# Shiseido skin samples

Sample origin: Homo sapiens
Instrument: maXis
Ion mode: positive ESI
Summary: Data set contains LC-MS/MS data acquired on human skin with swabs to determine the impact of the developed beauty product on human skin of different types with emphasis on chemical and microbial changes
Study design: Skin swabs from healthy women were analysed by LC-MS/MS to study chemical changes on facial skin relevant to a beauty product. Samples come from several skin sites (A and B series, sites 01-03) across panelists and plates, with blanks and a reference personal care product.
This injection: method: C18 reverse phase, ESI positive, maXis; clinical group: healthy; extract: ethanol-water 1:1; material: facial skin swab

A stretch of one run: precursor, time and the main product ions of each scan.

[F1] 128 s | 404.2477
387.2216 999
388.2232 259
369.2334 123
181.1051 114
213.0841 103
101.0619 98
210.1322 95
335.1799 92
177.1152 88
182.1073 87
389.2189 87
314.8542 86
176.0715 85
206.0892 83
326.8423 77
374.0281 76
400.8830 72
240.1230 68

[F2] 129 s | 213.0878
213.0900 999
182.0721 252
160.0603 142
191.0762 85
169.0594 69
206.9864 63
145.0513 61
138.0460 60
123.0361 57
183.0738 52
167.0649 49
187.0351 49
143.9955 41
177.1028 37
162.0127 34
194.9387 27
195.1272 25
195.0429 19

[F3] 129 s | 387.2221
387.2246 999
163.0984 130
225.1362 130
299.1686 121
213.0882 112
119.0737 108
201.0394 95
262.1117 92
89.0572 78
175.1310 77
370.8821 77
314.8478 76
333.8629 75
99.0452 71
151.0927 71
102.0588 69
308.1746 68
247.0559 66

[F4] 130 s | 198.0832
198.0831 999
176.0701 177
145.0223 18
175.0346 16
131.0116 15
154.0588 14
98.9716 14
110.9732 14
137.0126 13
169.0589 12
174.9827 11
177.0701 11
161.0131 11
176.0271 10
193.0078 10
193.0395 10
175.0134 10
156.9581 10

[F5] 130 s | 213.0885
213.0872 999
160.0561 421
182.0706 229
138.0444 124
132.0414 67
140.0426 63
173.0597 48
178.0883 44
180.0394 43
145.0139 40
154.0551 36
162.0114 35
137.0089 13

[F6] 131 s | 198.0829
198.0831 999
176.0700 150
154.0574 50
132.0431 25
141.0465 12
174.9732 12
168.0647 11
181.0380 10
188.9713 9
119.0338 8
177.0477 8
155.0598 7
145.0519 7
189.0434 7
165.0032 7
192.9822 7
110.0300 7
126.0420 7

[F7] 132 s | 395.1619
395.1653 999
393.1774 145
307.1032 99
219.0540 84
214.1104 75
170.0635 55
251.0828 53
264.0835 53
333.1206 51
358.1389 49
351.2133 42
264.0491 40
308.9939 39
327.1713 39
207.0551 34
347.1787 34
310.2145 33
263.0920 32

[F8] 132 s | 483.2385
483.2410 999
481.2234 804
464.8327 86
409.1431 68
301.0250 62
395.1617 62
481.3049 62
167.0668 59
354.1222 57
309.7881 52
373.1248 50
332.8731 47
175.0950 47
454.0908 46
169.0439 45
465.8745 43
268.1136 41
427.9748 41

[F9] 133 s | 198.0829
198.0831 999
176.0693 204
154.0560 113
167.0635 43
145.0176 10
135.0796 10
126.0438 9
152.0580 9
133.0464 8
175.0275 8
179.9933 8
156.9644 7
164.0272 7
100.9877 7

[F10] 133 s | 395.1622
395.1652 999
351.1340 95
393.1723 79
307.1094 63
263.0798 60
393.2053 51
263.8872 50
162.9697 48
235.0973 42
210.1628 41
119.0852 38
353.0991 37
219.0519 33
375.6520 33
184.9513 32
301.9417 31
231.0782 30
352.1335 28

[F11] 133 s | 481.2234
481.2252 999
185.0799 30
421.2058 26
227.0930 24
475.8993 19
318.1270 16
363.1610 14
415.1683 13
435.0521 13
194.0554 12
266.1028 12
378.0587 11
175.0760 11
136.0748 10
301.0523 10
281.1141 9
397.9929 8
417.1375 8

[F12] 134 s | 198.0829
198.0828 999
176.0704 162
154.0577 115
145.0175 36
132.0438 28
145.0537 25
163.0263 21
174.9688 19
167.0715 17
181.0386 16
126.0451 13
139.0526 12
100.9895 12
122.0283 11
176.9701 11
169.0594 10
189.0464 9
178.9823 9

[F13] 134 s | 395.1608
395.1652 999
351.1350 144
263.0782 139
307.1042 130
251.0882 105
313.1601 86
393.1995 79
283.1346 76
338.9025 75
213.1155 75
159.0305 73
237.0652 73
220.0607 70
234.0880 68
387.1437 67
204.9837 62
334.2730 56
331.0740 54

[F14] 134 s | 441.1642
395.1603 999
396.1631 149
351.1352 113
307.1046 69
189.0444 49
357.2119 36
263.0804 35
397.1534 33
249.0989 30

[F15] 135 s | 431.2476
431.2480 999
163.0980 250
269.1596 132
189.1154 126
251.1498 117
101.0575 113
395.1557 103
133.0899 101
145.0985 101
207.1239 100
145.0852 99
177.1144 90
146.0909 75
387.2285 75
219.1259 69
103.0746 66
396.1582 66
267.0840 65

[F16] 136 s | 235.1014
235.1020 999
182.0696 109
213.0884 67
219.0510 54
167.0643 52
154.0651 44
214.0924 41
189.0774 40
175.0286 32
204.0774 32
203.0606 27
160.0531 27
191.0746 27
163.0345 26
176.0703 25
215.0472 25
161.0535 24
193.0783 24

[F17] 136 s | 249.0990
249.0984 999
166.0562 127
233.0849 97
173.0811 94
197.0688 80
202.0675 79
207.0540 75
99.0440 58
181.0690 54
211.0710 52
126.0423 51
145.0204 50
147.0497 50
216.0563 49
177.0604 47
215.0463 46
160.0581 45
196.0672 45

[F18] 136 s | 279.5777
268.0703 999
259.0619 939
185.0795 680
277.0790 633
153.0558 453
185.1796 316
124.0482 295
185.0112 295
223.0544 295
241.0342 278
155.0368 271
245.0500 263
167.1326 259
202.0495 254
254.0027 251
128.9857 249
145.0494 249
232.0582 235

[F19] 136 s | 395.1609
395.1638 999
307.1034 109
319.0320 83
229.0097 75
313.1140 73
274.0777 71
379.2487 65
99.0407 63
327.1644 63
190.9435 61
235.0961 59
371.0490 59
177.0998 56
181.0905 56
189.0503 52
360.1769 49
330.6881 48
349.1690 44

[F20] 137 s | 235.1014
235.1024 999
182.0701 415
167.0681 116
160.0583 96
204.0837 77
213.0883 53
154.0564 51
145.0558 34
219.0476 32
169.0580 32
119.0378 32
175.0268 31
191.0725 30
173.0640 29
189.0916 26
233.0724 24
177.0924 24
161.0565 23

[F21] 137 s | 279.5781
185.0798 999
268.0736 887
277.0754 686
259.0673 549
237.0290 297
202.0528 291
165.0286 197
239.1012 192
153.0576 191
261.0670 181
110.9776 173
181.0520 167
251.0852 163
259.1762 162
195.0754 156
269.2192 156
244.0219 150
213.0767 144

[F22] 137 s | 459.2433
259.1183 999
303.1462 757
304.1445 523
171.0648 333
215.0927 324
153.0552 264
427.2114 202
109.0292 171
260.1234 165
261.1204 136
197.0872 133
125.0596 126
133.0868 123
321.1552 123
277.1295 108
129.0544 107
275.0954 106
154.0561 103

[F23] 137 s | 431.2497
431.2486 999
145.0854 149
207.1238 82
395.1567 77
177.1104 67
101.0609 60
163.0976 53
269.1613 45
225.1340 42
89.0578 39
317.1666 36
233.0713 36
360.2506 34
189.1129 32
185.0915 31
99.0501 30
151.0939 30
225.0996 29

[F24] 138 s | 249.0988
249.0973 999
227.0809 92
147.0475 88
145.0347 81
233.1197 69
181.0179 67
144.9730 65
179.0305 65
203.0768 62
233.0685 61
165.0468 59
205.0315 58
189.0444 54
125.0385 49
136.9991 48
179.0022 46
207.0529 45
216.0702 40

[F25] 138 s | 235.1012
235.1022 999
182.0697 213
160.0571 110
167.0647 87
204.0822 61
189.0785 25
192.0762 23
177.0748 20
181.0331 17
225.0570 16
132.0483 16
157.9275 16
216.9389 14
149.0970 13
198.9272 13
187.0250 12
215.8369 8
213.0837 7

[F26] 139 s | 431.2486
431.2502 999
133.0877 186
163.0954 137
207.1232 107
189.1116 79
89.0584 62
387.2159 56
219.1211 56
145.0832 55
225.1296 53
388.8895 53
251.1513 52
269.1625 47
277.1458 46
232.1194 41
237.1458 40
380.2477 40
410.4436 38

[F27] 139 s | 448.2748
431.2495 999
391.1909 135
432.2527 130
119.0703 90
269.1536 84
133.0871 80
101.0629 72
270.1750 72
145.0865 66
211.0178 66
163.0997 65
89.0649 59
311.8865 56
304.1600 55
146.0882 49
369.2235 48
276.1367 46
266.9087 46

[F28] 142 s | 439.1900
439.1913 999
437.1997 296
251.0797 58
419.8437 55
410.8152 54
428.8478 51
395.1754 46
138.1030 45
352.1398 41
422.8409 41
287.9650 37
300.1202 37
420.2702 37
426.2118 37
362.2530 36
172.8886 35
402.2501 33
403.1560 33

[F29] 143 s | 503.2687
259.1186 999
303.1422 661
471.2435 430
153.0539 429
215.0916 416
260.1215 294
347.1709 278
472.2496 242
133.0850 222
171.0672 186
195.1231 181
177.1149 129
185.0800 129
131.0697 122
97.0298 118
241.1092 118
304.1494 114
348.1721 112

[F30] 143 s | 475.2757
475.2741 999
189.1099 132
145.0868 121
89.0590 113
101.0598 104
195.1229 104
251.1502 87
431.2495 85
207.1223 83
163.0964 68
259.1170 61
239.1491 58
269.1670 56
314.1883 52
133.0839 52
139.0737 49
398.0661 45
109.0282 44

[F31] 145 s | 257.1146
257.1152 999
182.0713 175
204.0828 141
226.0964 95
235.1009 94
167.0641 85
189.0788 75
211.0856 27
213.0915 26
227.0992 25
189.0461 23
160.0519 22
182.9542 19
175.0571 18
86.0973 18
169.0553 17
171.0708 16
190.2390 16

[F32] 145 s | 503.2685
303.1439 999
259.1177 705
347.1686 473
153.0542 287
215.0929 250
195.1243 163
304.1487 156
348.1739 147
471.2402 138
500.2684 118
133.0844 113
260.1194 104
239.1466 102
196.1308 101
109.0272 100
321.1520 100
141.0561 98
197.0800 97

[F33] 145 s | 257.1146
257.1141 999
182.0699 391
204.0841 235
167.0639 103
189.0775 78
160.0578 59
213.0862 46
176.0689 39
145.0512 32
112.0277 28
154.0531 27
146.0539 27
237.0618 26
206.0742 25
226.1008 22
235.1036 22
158.0422 21
219.0575 21

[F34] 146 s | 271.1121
271.1125 999
207.0556 103
190.0645 99
202.0664 84
181.0396 62
231.0548 53
189.0451 52
225.0632 41
256.1021 38
205.0368 37
195.0489 35
233.0690 35
194.0515 34
234.9436 34
255.0823 33
227.0827 32
255.1054 30
139.0531 30

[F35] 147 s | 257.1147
257.1154 999
182.0691 392
204.0825 245
235.1019 147
160.0566 57
219.0511 45
214.0867 43
184.1348 42
167.0693 35
226.0992 35
125.0184 33
123.0351 31
232.9081 31
239.1415 29
212.9828 28
145.0512 27
154.1268 26
125.9846 26

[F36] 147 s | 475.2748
475.2761 999
432.2411 135
133.0830 133
273.1359 110
239.1512 94
261.1265 89
119.0666 88
145.0876 77
177.1009 74
207.1203 74
251.1450 74
391.8230 71
134.0920 69
325.2012 68
294.1250 67
158.0804 66
264.1440 66
260.1169 65

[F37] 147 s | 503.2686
259.1189 999
215.0918 567
151.0974 445
153.0550 441
471.2389 440
195.1254 355
347.1684 286
303.1442 277
109.0304 258
141.0525 212
229.1062 199
171.0672 172
217.1110 170
260.1165 161
500.2656 140
321.1523 139
185.0836 128
239.1469 117

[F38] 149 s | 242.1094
242.1091 999
220.0963 161
154.0582 42
176.0678 37
198.0843 37
233.0753 27
219.0514 25
167.0676 24
207.0542 22
189.0713 16
223.1325 14
139.0560 14
149.0974 12
211.0857 12
163.0276 11
237.0691 10
224.1475 10
167.9441 9

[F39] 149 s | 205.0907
205.0880 999
183.0776 221
101.0614 134
192.0774 125
181.0319 94
181.0488 51

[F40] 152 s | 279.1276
279.1283 999
226.0979 146
182.0702 117
204.0831 75
167.0618 73
86.0941 58
168.0792 46
263.0789 31
203.9219 29
260.1249 26
211.0910 24
160.0578 22
155.0345 21
176.0675 21
133.0842 20
248.1159 20
101.0598 19
254.9584 19

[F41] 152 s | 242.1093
242.1094 999
167.0653 122
211.0892 82
130.0423 67
208.0515 61
145.0495 59
189.0793 57
154.0549 44
198.0763 43
165.0917 40
219.0507 40
225.0614 39
219.0172 38
225.2331 37
96.0164 36
202.1023 32
189.0403 32
169.8876 17

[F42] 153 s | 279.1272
279.1287 999
204.0837 228
182.0710 127
86.0954 84
263.0805 64
257.1236 52
189.0793 52
237.0630 50
132.0440 46
154.0611 44
174.0543 42
277.1811 38
226.0968 37
269.9229 37
166.0919 35
263.0026 34
167.0662 32
145.0201 29

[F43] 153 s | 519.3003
519.3008 999
507.4949 290
133.0855 276
145.0875 172
189.1093 114
251.1506 106
101.0582 88
386.4755 81
307.1794 78
480.4810 76
251.1285 67
295.1797 59
483.1872 59
238.9553 59
227.0484 58
498.4589 57
167.0811 56
348.9618 56

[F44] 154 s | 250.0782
250.0791 999
193.0630 434
184.0585 238
107.0490 152
185.0360 132
237.0303 76
202.0699 60
115.0396 56
239.0642 44
124.9903 39
110.9762 37
137.0252 36
219.0175 35
201.0069 34
221.0637 33
182.9980 32
186.9226 31
231.9924 31

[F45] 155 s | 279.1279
279.1253 999
204.0802 446
250.0747 188
182.0683 174
89.0634 135
251.0928 126
175.0226 120
187.0990 119
138.0445 115
145.0558 108
167.0807 101
277.1396 100
98.0293 99
152.0603 97
115.0405 94
216.0889 92
166.0867 90
172.9555 90

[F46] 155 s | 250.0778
250.0773 999
107.0487 310
193.0657 278
98.9757 215
201.0051 192
177.0069 155
237.0247 151
241.0768 111
179.0306 103
205.0363 88
184.0566 86
185.0417 83
82.9508 82
212.9199 80
193.2140 77
133.9683 68
189.0127 64
128.9840 62

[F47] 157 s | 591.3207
391.1958 999
347.1714 784
303.1444 674
259.1182 441
435.2237 364
559.2994 254
153.0542 249
392.2002 213
348.1718 200
215.0932 188
241.1074 183
197.0804 176
133.0865 161
285.1324 145
195.1217 130
177.1125 119
436.2233 100
171.0651 98

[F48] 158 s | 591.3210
391.1972 999
347.1717 816
435.2230 415
303.1436 414
241.1065 287
153.0543 228
285.1328 215
259.1183 212
197.0820 187
392.1989 164
133.0854 120
559.2975 116
436.2290 112
215.0935 108
348.1736 107
195.1230 95
239.1497 89
109.0292 84

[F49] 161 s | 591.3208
347.1709 999
303.1429 830
391.1975 630
259.1180 429
559.2907 368
133.0868 317
153.0539 299
304.1412 183
241.1054 168
560.2946 138
285.1332 135
215.0914 128
239.1484 109
348.1720 95
197.0782 88
393.2233 86
349.1836 80
305.1565 80

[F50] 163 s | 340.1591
340.1595 999
338.1533 263
329.1071 252
320.1016 244
337.6536 172
181.0503 121
219.0792 95
195.0721 87
163.0404 82
229.1545 70
193.0648 66
129.0528 65
177.0023 54
269.0113 52
174.0531 51
163.1028 49
283.0930 45
285.1600 44

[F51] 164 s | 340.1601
340.1588 999
320.1031 310
338.1513 224
249.1100 173
167.0678 109
109.0290 87
338.6599 81
329.0993 80
101.0637 78
158.9999 76
205.0889 75
98.9748 69
209.0563 60
162.0515 59
196.0476 58
250.1183 57
337.6541 57
292.1040 53

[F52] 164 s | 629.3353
629.3338 999
337.1499 344
627.3206 288
337.6524 81
338.1566 36
435.1234 36
249.1158 31
239.0890 28
167.0615 21
579.6480 20
267.1198 18
605.2081 17
577.1841 17
605.2639 16
160.0513 16
233.0708 16
588.1759 16
574.6590 16

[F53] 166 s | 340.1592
340.1579 999
133.0878 499
151.0962 434
303.1432 412
89.0590 402
195.1230 357
109.0275 312
197.0823 304
153.0535 294
338.1527 230
283.1744 223
327.2047 176
175.0983 159
260.1215 158
107.0702 150
337.6589 144
285.1441 141
177.1148 141

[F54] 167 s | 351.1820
173.0791 999
217.1045 933
261.1303 768
305.1556 309
153.0544 295
243.1463 284
133.0889 270
174.0807 251
347.1657 238
303.1464 227
195.1244 211
349.1847 208
101.0602 199
197.0789 199
191.0819 192
218.1057 164
129.0527 161
229.1042 139

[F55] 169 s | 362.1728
362.1704 999
195.1223 392
360.1708 297
153.0531 262
133.0858 225
151.0969 174
217.1067 148
283.1744 134
347.1671 134
177.1129 128
360.6625 107
241.1090 105
239.1483 103
197.0824 101
89.0595 97
348.1751 95
215.0903 93
181.0484 90

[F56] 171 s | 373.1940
305.1532 999
261.1317 970
173.0777 731
217.1049 694
153.0533 584
129.0520 494
349.1830 436
133.0874 406
373.1915 398
109.0276 388
303.1428 288
285.1333 267
174.0859 239
177.1104 237
89.0574 225
295.1507 222
243.1497 186
196.1307 171

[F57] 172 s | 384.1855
384.1852 999
381.6797 136
382.1798 90
173.0790 52
133.0874 35
381.1731 33
217.1018 28
285.1319 23
349.1868 21
131.0690 20
277.0990 20
304.1489 19
195.1120 18
219.0810 18
261.1353 18
274.1369 17
286.1317 17
241.1073 16

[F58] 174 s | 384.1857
384.1865 999
381.6752 167
347.1721 153
195.1240 151
239.1492 111
382.1787 98
133.0866 94
153.0540 93
151.0953 86
89.0592 81
261.1329 74
217.1075 73
241.1100 67
305.1602 59
303.1433 59
327.2018 52
173.0838 50
365.6683 47

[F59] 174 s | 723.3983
391.1960 999
435.2213 542
347.1689 538
691.3775 256
479.2557 221
436.2220 194
241.1063 177
197.0812 153
153.0546 135
285.1362 132
303.1474 128
133.0859 114
283.1729 112
348.1699 111
392.2057 99
480.2538 90
692.3793 66
329.1529 64

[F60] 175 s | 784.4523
784.4534 999
479.2457 347
735.4039 279
523.2752 269
435.2234 267
391.1957 187
285.1328 167
241.1119 129
480.2494 117
347.1739 109
259.1161 106
109.0290 103
133.0860 102
567.3078 85
524.2759 76
436.2267 73
153.0525 64
329.1617 63
